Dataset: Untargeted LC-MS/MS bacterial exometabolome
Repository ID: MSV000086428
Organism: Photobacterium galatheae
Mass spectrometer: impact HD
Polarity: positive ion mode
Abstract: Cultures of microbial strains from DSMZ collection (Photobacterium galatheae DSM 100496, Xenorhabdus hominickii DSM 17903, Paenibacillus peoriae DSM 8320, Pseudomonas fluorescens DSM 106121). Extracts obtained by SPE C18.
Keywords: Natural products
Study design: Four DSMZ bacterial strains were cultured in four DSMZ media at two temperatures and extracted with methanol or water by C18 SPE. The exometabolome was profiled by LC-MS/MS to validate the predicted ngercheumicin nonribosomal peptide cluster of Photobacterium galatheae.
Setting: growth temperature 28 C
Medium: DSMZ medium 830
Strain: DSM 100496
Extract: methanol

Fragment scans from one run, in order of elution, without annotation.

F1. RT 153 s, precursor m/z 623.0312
289.9253=39|331.9390=79|351.9475=68|353.9402=43|393.9596=153|413.9694=118|415.9648=95|455.9818=162|457.9742=52|475.9872=185|477.9832=328|478.9830=45|540.0032=831|541.0044=112|558.0135=299|623.0317=999

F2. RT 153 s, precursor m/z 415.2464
70.0128=262|72.0291=370|84.0320=217|86.0112=99|86.0485=983|110.0293=129|115.0455=120|116.0290=949|120.0398=117|132.0274=181|136.0373=105|155.0467=161|157.0378=102|159.0791=641|173.0990=576|183.0830=999|187.0783=172|201.0957=559|202.0986=124|215.1135=278|282.1619=224|335.0795=160

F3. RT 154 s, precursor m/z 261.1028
86.0133=108|91.0067=51|98.9304=887|103.0089=65|107.0070=60|110.0286=57|114.0131=80|116.9445=504|120.0402=999|121.0440=64|134.9586=294|136.0414=91|139.0488=56|152.9729=123|158.9643=53|160.0801=108|170.0361=324|170.0645=115|187.0925=119|194.9883=98|195.1217=52|261.1034=114

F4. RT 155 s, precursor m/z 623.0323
289.9254=53|331.9391=77|351.9479=63|353.9412=50|393.9591=166|413.9682=116|415.9631=107|455.9805=147|457.9771=39|475.9869=185|477.9831=327|478.9850=50|540.0025=829|541.0051=78|558.0131=283|559.0170=41|623.0316=999

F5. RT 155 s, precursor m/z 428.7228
86.0109=577|86.0477=501|110.0273=188|120.0412=173|132.0279=191|134.0424=192|136.0249=439|143.0458=358|143.0826=230|162.0077=222|171.0453=849|187.0787=181|189.0572=138|197.0775=228|215.0800=141|284.1444=156|295.0963=266|312.1106=174|345.1729=798|346.1774=156|372.1776=999|372.6824=291

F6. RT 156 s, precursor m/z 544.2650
86.0117=73|86.0483=104|129.0633=60|132.0269=999|133.0314=55|173.0601=46|201.0601=51|286.1228=42|299.1551=67|386.1909=50|464.7373=50|544.2659=49

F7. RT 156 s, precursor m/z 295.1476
91.0077=149|119.0084=199|136.0380=999|137.0421=78

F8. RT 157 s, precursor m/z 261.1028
67.9976=68|86.0118=159|86.0491=41|98.9300=725|103.0090=95|107.0055=92|110.0278=77|114.0144=124|116.9448=431|120.0398=999|121.0447=77|134.9582=225|136.0409=60|153.0333=59|170.0369=448|176.9760=49|190.0923=43|194.9901=45|195.1209=53|200.9918=52|233.1039=55|261.1045=110

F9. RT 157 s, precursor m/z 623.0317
331.9377=80|351.9469=64|393.9596=154|413.9675=91|415.9642=115|455.9793=149|457.9761=42|475.9878=186|477.9841=309|540.0026=875|541.0071=84|558.0143=280|623.0323=999

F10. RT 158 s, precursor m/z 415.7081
70.0129=43|84.0316=121|86.0118=158|86.0485=200|107.0051=44|129.0634=164|132.0270=999|133.0274=50|143.0810=60|169.1375=58|183.0798=44|201.0952=60|229.1321=65|277.1370=41|286.1202=94|301.1344=48|312.1766=40|333.0546=45|335.0789=105|351.1085=141|386.2311=62|398.1596=43

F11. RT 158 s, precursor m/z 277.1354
83.9961=155|91.0072=118|98.9303=155|103.0095=78|107.0061=597|108.0115=48|116.9443=99|119.0089=202|120.0403=944|121.0260=66|121.0433=75|134.9586=81|136.0385=999|137.0421=56|152.9728=40|166.0542=109|171.0810=164|204.1102=123

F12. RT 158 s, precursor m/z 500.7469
70.0133=122|84.0316=109|86.0119=137|86.0470=137|110.0287=126|116.0303=55|127.0468=73|129.0632=216|132.0281=999|133.0305=95|136.0394=82|155.0475=85|171.0444=65|173.0623=74|175.0863=73|186.0974=79|189.0549=67|213.0970=63|286.1205=75|299.1542=131|414.1841=98|421.7199=87

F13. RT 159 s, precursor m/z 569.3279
70.0132=57|116.0295=128|155.0470=166|173.0608=403|183.0829=45|201.0955=54|270.1256=999|271.1279=162|282.1624=46|569.3267=52

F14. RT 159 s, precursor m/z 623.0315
289.9246=41|331.9393=86|351.9461=50|393.9595=130|413.9675=105|415.9633=104|455.9801=144|457.9762=42|475.9877=156|477.9825=323|478.9789=39|540.0024=801|541.0062=92|558.0146=275|623.0327=999

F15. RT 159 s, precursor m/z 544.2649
84.0316=53|86.0112=77|86.0484=147|116.0299=42|129.0644=79|132.0273=999|133.0307=80|136.0403=45|145.0251=59|155.0484=51|156.0427=51|173.0615=90|189.0594=82|201.0615=69|217.0938=54|337.0887=205|422.1890=41|442.7164=45|455.2081=49|464.7361=64|483.2128=47|537.2748=45

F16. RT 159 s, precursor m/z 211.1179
70.0127=274|86.0479=214|98.0147=138|111.9857=47|114.0493=145|138.0911=320|153.0306=107|154.0394=999|155.0439=103|155.1199=87|183.1190=295|194.0893=62|211.1184=445

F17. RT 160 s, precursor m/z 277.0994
83.9965=89|86.0496=125|91.0073=181|98.9302=599|107.0056=450|110.0265=60|116.9445=254|119.0078=196|120.0405=999|121.0406=82|129.0652=86|134.9594=292|135.0307=71|136.0384=970|137.0422=72|150.9336=150|152.9722=134|166.0541=111|171.0809=131|176.9548=63|194.9756=82|204.1104=75

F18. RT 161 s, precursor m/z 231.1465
69.0166=42|72.0289=448|86.0483=999|117.0152=43|130.0269=99|132.0638=87|143.0375=62|144.0388=45|154.0289=51|155.0361=52|158.0606=71|167.0406=93|169.0553=76|184.0834=92|185.0882=59

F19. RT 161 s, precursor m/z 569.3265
86.0479=140|110.0284=95|116.0299=258|120.0384=91|127.0457=76|129.0636=152|136.0392=110|143.0447=85|155.0471=244|156.0456=87|159.0435=95|159.0784=75|167.0490=81|173.0607=484|183.0847=104|193.0666=105|201.0976=134|211.1201=74|229.0925=77|270.1251=999|271.1308=181|569.3247=99

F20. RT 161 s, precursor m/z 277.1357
70.0141=79|83.9957=145|86.0483=78|91.0073=112|98.9309=523|103.0091=92|107.0063=318|110.0282=60|116.9446=239|120.0405=999|121.0426=91|130.0270=93|132.9194=108|134.9589=266|136.0389=488|147.0079=62|150.9320=127|152.9701=141|166.0534=151|171.0825=140|186.0627=73|204.1103=158

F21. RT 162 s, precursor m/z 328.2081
70.0125=117|86.0495=90|103.0097=98|110.0291=59|120.0401=999|121.0434=87|123.0047=42|136.0389=121|149.0258=77|164.0617=43|169.1016=125|183.1209=130

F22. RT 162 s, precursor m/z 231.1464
70.0127=47|72.0292=819|84.0322=58|86.0486=999|87.0502=64|130.0270=90|132.0644=154|132.9231=42|143.0366=111|146.0283=45|150.9335=50|154.0319=61|156.0431=44|157.0533=50|158.0602=71|168.0478=113|169.0564=79|170.0607=62|184.0804=96

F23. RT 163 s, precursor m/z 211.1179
70.0128=781|71.9925=111|86.0482=164|98.0151=261|110.0168=106|114.0497=616|119.0191=118|126.0378=72|126.0897=50|127.0468=101|137.0319=60|138.0909=706|139.0931=70|153.0307=166|154.0392=999|155.0450=71|155.1201=150|166.0903=177|183.1195=313|194.0886=139|195.0619=42|211.1174=900

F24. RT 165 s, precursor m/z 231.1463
72.0294=343|83.0019=154|83.9963=68|86.0479=269|99.0453=130|115.0099=45|127.0464=291|128.0462=44|130.0271=219|132.0683=43|138.0518=163|147.9871=62|154.0299=44|155.0613=48|155.0843=347|158.0263=45|158.0629=43|168.0513=46|170.0665=57|183.0828=999|187.0337=43|201.9913=48

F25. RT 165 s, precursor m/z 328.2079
70.0133=839|71.0155=92|72.0284=217|86.0486=106|98.9304=260|103.0092=115|104.9892=355|110.0282=122|116.0294=93|120.0405=999|125.0298=95|129.0659=98|130.0261=114|136.0376=226|149.0236=658|169.1018=766|183.0635=163|183.1173=260|195.0550=106|197.1009=221|275.0720=166|305.0661=195

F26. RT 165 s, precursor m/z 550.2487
70.0126=60|86.0483=125|110.0281=73|120.0395=62|129.0620=70|136.0382=999|137.0414=146|171.0477=53|181.0687=62|197.1007=196|205.0683=79|211.1183=59|213.0960=51|215.1145=55|223.0826=438|225.0982=124|239.0770=92|251.0816=50|312.1391=86|337.0913=164|429.2045=64|548.2783=56

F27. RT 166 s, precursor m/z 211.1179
70.0131=579|71.0160=34|71.9933=133|86.0479=77|98.0150=518|99.0196=36|110.0200=49|114.0495=452|125.0306=52|127.0475=92|137.0346=32|138.0908=677|139.0932=36|153.0316=97|154.0390=505|155.0418=44|155.1202=119|166.0906=71|167.1226=40|183.1200=326|194.0893=72|211.1182=999

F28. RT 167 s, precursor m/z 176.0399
91.0084=80|98.9334=99|103.0098=129|116.9449=126|118.0243=167|125.0332=73|130.0265=999|134.9584=108|141.9799=48|158.9402=40|165.1100=94|176.0432=40

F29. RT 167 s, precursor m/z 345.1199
70.0136=71|84.0315=112|86.0482=143|104.9905=116|110.0275=192|120.0415=107|127.0499=63|129.0621=52|130.0272=155|131.0375=84|144.0079=999|145.0126=188|156.0468=64|157.0426=83|163.0432=103|170.0277=57|175.0884=97|195.0650=52|214.9982=54|215.0551=64|224.1191=55|227.0998=64

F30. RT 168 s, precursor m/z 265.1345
72.0297=517|83.9956=135|86.0481=99|102.0046=51|103.0133=82|104.0075=81|107.0044=89|110.0259=54|120.0406=999|121.0410=132|130.0241=52|131.0456=65|146.0265=51|156.0439=93|159.0201=57|162.9877=82|166.0542=255|167.0571=54

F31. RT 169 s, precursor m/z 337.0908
70.0128=160|83.9944=111|84.0328=397|86.0482=205|98.0511=186|98.9313=121|110.0301=180|116.0269=176|120.0398=999|128.0319=178|136.0403=157|153.1044=346|157.0390=125|158.0291=109|167.1226=355|181.1055=202|197.0991=109|209.1041=137|211.1172=129|219.1249=106|292.9666=205|337.0865=183

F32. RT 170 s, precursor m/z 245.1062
70.0126=141|103.0097=60|120.0406=485|148.0397=40|153.0314=146|154.0393=999|155.0423=66|172.0808=146|217.1076=83|245.1070=72

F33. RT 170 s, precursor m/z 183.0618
91.0071=41|98.9305=21|103.0100=11|115.0124=232|116.0152=32|129.0317=21|140.0134=16|142.0284=87|155.0344=13|156.0465=20|160.0197=17|167.0292=12|168.0358=83|169.0403=9|181.0462=16|183.0616=999

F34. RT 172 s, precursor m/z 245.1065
70.0135=152|98.0142=91|103.0107=89|120.0404=457|137.0349=58|153.0309=105|154.0390=999|155.0421=71|172.0812=201|217.1062=61|245.1084=68

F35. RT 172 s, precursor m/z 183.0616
98.9303=28|115.0130=240|116.0167=18|116.9433=13|118.9788=15|122.9606=11|130.0258=19|134.9646=18|136.9922=14|138.9854=11|140.9860=22|141.0186=16|141.9704=14|142.0291=68|154.0303=17|155.0344=11|156.0476=19|160.9733=11|168.0353=116|169.0363=16|181.0443=15|183.0620=999

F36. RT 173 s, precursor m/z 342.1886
70.0133=380|72.0287=89|84.0328=216|86.0485=418|104.9887=85|110.0297=57|120.0385=77|129.0645=61|138.0529=75|153.1037=237|163.0425=84|181.1068=109|183.0822=310|183.1199=999|184.1229=80|197.1019=102|211.1183=100|229.1351=64|245.1645=128|301.0730=73|319.0818=132|320.0922=61

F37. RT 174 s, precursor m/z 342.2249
70.0130=527|72.0288=86|83.9953=44|84.0320=75|86.0480=356|104.9897=81|110.0293=63|130.0242=43|132.0625=58|153.1055=41|155.0842=47|163.0418=57|181.1026=49|183.0821=184|183.1188=999|184.1232=109|211.1196=109|245.1623=123|301.0701=49|319.0789=103

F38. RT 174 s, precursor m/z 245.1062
70.0133=84|98.0135=59|103.0097=151|120.0400=595|125.0311=53|131.0138=76|137.0347=44|148.0403=55|153.0306=136|154.0392=999|155.0453=79|167.9510=71|172.0813=107|182.9765=44|185.9606=43|200.0802=50|217.1091=105|245.1092=124

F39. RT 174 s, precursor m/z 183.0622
91.0086=66|98.9302=66|103.0092=43|109.0345=26|115.0129=388|116.0144=30|116.9461=37|129.0303=41|130.0248=53|136.9893=23|138.0175=62|138.9790=26|140.0119=40|140.9748=39|141.0166=32|142.0290=68|153.1023=28|155.0414=29|156.0471=46|168.0364=87|176.9473=25|183.0614=999

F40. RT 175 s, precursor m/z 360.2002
84.0324=76|86.0486=162|104.9901=287|110.0288=83|130.0234=53|155.0831=59|158.0626=281|159.0263=76|163.0415=236|168.0498=66|183.0626=66|183.0838=77|201.0943=195|271.0320=76|274.9578=66|292.9698=156|299.0287=188|300.0342=73|301.0730=67|317.0427=999|318.0478=314|319.0793=85

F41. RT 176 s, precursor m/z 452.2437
95.0146=72|110.0287=343|112.0698=238|136.0484=415|144.0068=57|157.0416=69|164.0494=81|169.1028=74|190.1067=98|204.1215=112|205.0179=76|234.1000=792|235.1034=141|249.1496=999|250.1519=158|269.1410=64|277.1460=193|295.1581=324|301.0683=59|319.0784=107|321.1244=58|408.2513=75

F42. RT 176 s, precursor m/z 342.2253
70.0127=403|86.0485=345|98.9281=138|104.9877=125|110.0274=67|120.0390=51|129.0619=90|132.0634=66|134.9584=70|163.0403=65|164.0469=63|171.9950=51|175.0856=49|181.0450=45|183.1196=650|184.1250=64|245.1639=59|246.0602=46|283.0576=149|301.0695=456|319.0811=999|320.0881=162

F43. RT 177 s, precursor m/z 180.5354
91.0072=323|98.9305=999|101.9052=445|115.0130=321|116.9457=269|128.0133=133|129.0138=148|130.0261=195|133.0067=148|134.9589=381|138.0196=567|142.0268=176|144.0087=222|151.0109=146|152.9717=237|156.9837=145|157.9793=141|159.0145=173|160.0206=332|168.0348=190|169.0255=451|179.0014=141

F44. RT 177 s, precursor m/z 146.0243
88.9924=84|91.0071=999|92.0111=63|117.0161=679|118.0239=604|119.0269=56|144.0087=49

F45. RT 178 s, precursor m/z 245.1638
69.0163=45|70.0130=138|86.0484=576|98.0144=255|103.0105=82|120.0402=892|121.0441=58|137.0335=48|153.0316=112|154.0393=999|155.0442=61|157.0507=45|172.0803=146|184.0830=76|217.1095=46

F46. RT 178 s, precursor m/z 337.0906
84.0326=616|86.0117=74|100.9979=332|110.0281=104|120.0407=197|127.0178=386|130.0485=339|137.0025=84|143.0807=74|147.0783=112|161.0127=765|161.0733=91|162.0155=112|170.9982=282|189.0100=999|190.0150=94|191.0085=95|272.0934=139|274.9746=88|292.9715=121|335.1284=138|337.0882=209

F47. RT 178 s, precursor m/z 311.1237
91.0070=81|103.0110=43|107.0058=639|108.0094=73|112.9934=99|114.0002=182|119.0085=105|120.0405=772|121.0437=76|130.0265=87|135.0307=59|136.0381=999|137.0423=109|146.0260=85|149.0238=52|160.0422=61|205.0696=143|238.0995=273|239.1026=51|283.1272=54

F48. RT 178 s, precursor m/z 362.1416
84.0313=65|86.0468=72|104.9898=122|110.0287=124|111.0137=128|120.0407=64|143.0392=70|144.0423=92|146.0267=65|156.0445=75|157.0276=196|158.0628=999|159.0238=134|159.0629=126|163.0421=232|168.0476=197|170.0297=117|170.0617=136|185.0788=160|196.0481=89|229.1313=67|318.0435=59

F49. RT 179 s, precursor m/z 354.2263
70.0129=190|86.0484=194|98.0512=711|144.0663=82|167.1224=999|168.1248=97|183.1544=40|195.1209=461|223.1206=201|257.1660=102|354.2266=47

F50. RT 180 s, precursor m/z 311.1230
91.0075=89|98.9319=96|103.0101=87|104.9881=80|107.0060=502|112.9912=136|114.0011=142|119.0098=106|120.0408=776|121.0448=99|129.0626=71|130.0259=56|134.0208=67|136.0386=999|137.0424=53|138.0459=55|144.0443=56|146.0243=109|147.0080=67|149.0240=226|205.0682=131|238.1002=222

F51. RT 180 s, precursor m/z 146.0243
80.9435=63|88.9902=107|89.9986=54|91.0078=999|92.0124=92|95.0033=41|96.9606=59|98.9579=66|117.0162=604|118.0239=625|119.0249=71|122.9676=47|123.9801=42|140.9790=51

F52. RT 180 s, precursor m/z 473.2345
83.9955=243|86.0475=365|102.0101=171|129.0626=169|130.0264=160|141.0684=229|148.0250=233|149.0240=154|155.0846=164|158.0621=999|159.0625=221|168.0504=251|170.0276=249|185.0404=189|185.0780=572|197.0964=161|201.0984=200|243.1113=185|263.1161=193|282.1079=278|298.1702=161|453.3363=357

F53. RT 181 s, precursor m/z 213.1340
71.9922=62|72.0294=240|84.0324=169|86.0486=233|90.9006=98|107.0082=66|112.9910=123|114.0495=168|120.0414=53|130.9265=73|132.9206=452|140.1057=999|141.1082=130|150.9334=410|154.0395=70|167.9401=77|168.1067=182|168.9457=98|169.1118=54|183.1220=67|185.0419=52|213.1354=100

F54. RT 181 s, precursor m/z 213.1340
71.9941=113|72.0292=303|84.0320=118|86.0488=323|91.0097=57|98.0502=53|100.0313=147|107.0064=117|110.0293=82|112.9922=161|114.0003=64|114.0501=205|126.0526=57|132.9206=298|140.1061=999|141.1113=50|148.9381=50|150.9342=357|168.1070=165|168.9501=77|169.1104=54|185.1338=86

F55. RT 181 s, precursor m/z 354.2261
70.0127=250|84.0308=105|86.0485=405|98.0513=831|98.9315=290|116.9454=167|120.0386=141|134.9613=87|144.0605=95|152.9739=142|159.0583=91|167.1213=999|168.1220=168|183.1579=90|193.0699=73|195.1195=434|223.1198=136|292.9679=73|305.1201=155|329.1256=149|347.1335=229|354.2253=116

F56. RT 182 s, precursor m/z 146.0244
64.9848=41|91.0084=999|92.0102=111|116.0088=58|117.0164=823|118.0242=699|119.0267=123|140.9776=81|144.0077=53

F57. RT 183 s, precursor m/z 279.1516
86.0486=931|87.0514=72|98.9303=654|103.0115=66|116.9451=525|120.0400=999|121.0426=83|134.9579=255|152.9719=187|153.0364=54|155.0264=64|158.9606=65|166.0562=269|175.0889=55|176.9589=116|176.9869=60|184.0808=94|194.9695=135|196.0850=55|196.9821=53|204.0691=60|214.9952=79

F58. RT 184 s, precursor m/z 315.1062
86.0494=82|98.9302=87|104.9904=283|110.0292=65|116.9425=58|125.9964=67|144.0076=40|149.0241=999|150.0297=86|151.9827=45|156.1038=64|159.0574=73|169.9953=599|178.0555=111|179.0611=62|180.0547=61|181.0486=60|199.0571=180|226.0646=224|227.0703=62|292.9698=51

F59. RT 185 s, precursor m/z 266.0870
134.0085=245|152.0228=55|164.9907=130|166.9931=56|182.0194=999|183.0211=66|248.0746=60|266.0867=64

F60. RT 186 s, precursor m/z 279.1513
83.9966=41|86.0486=123|91.0081=145|98.9312=319|103.0084=65|116.9441=244|120.0404=999|121.0409=54|130.0262=64|131.0105=55|134.9594=200|152.9720=97|156.0484=40|166.0567=61|175.0545=135|176.9588=74|186.0623=106|194.9693=97|196.9810=46|203.0922=96|214.9919=56|231.0901=300

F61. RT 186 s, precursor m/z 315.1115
104.9902=315|110.0305=104|116.9441=56|149.0247=999|150.0273=66|159.0590=60|169.9965=77|226.0644=74|292.9684=68

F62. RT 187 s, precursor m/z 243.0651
98.9303=999|102.9240=92|103.0098=56|116.9455=701|130.0264=85|134.9585=362|145.0368=77|152.9720=180|156.9936=55|157.0289=96|158.9460=55|168.0477=57|169.0990=89|170.0401=186|172.0569=637|176.9494=84|185.9642=92|198.0379=501|200.0525=87|200.9938=77|216.0519=351|243.0646=267

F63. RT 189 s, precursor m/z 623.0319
289.9250=59|291.9201=46|331.9378=88|351.9470=69|353.9430=44|393.9593=178|413.9675=111|415.9633=120|455.9794=176|457.9743=49|475.9884=213|477.9831=330|540.0027=887|541.0051=94|558.0143=349|623.0323=999
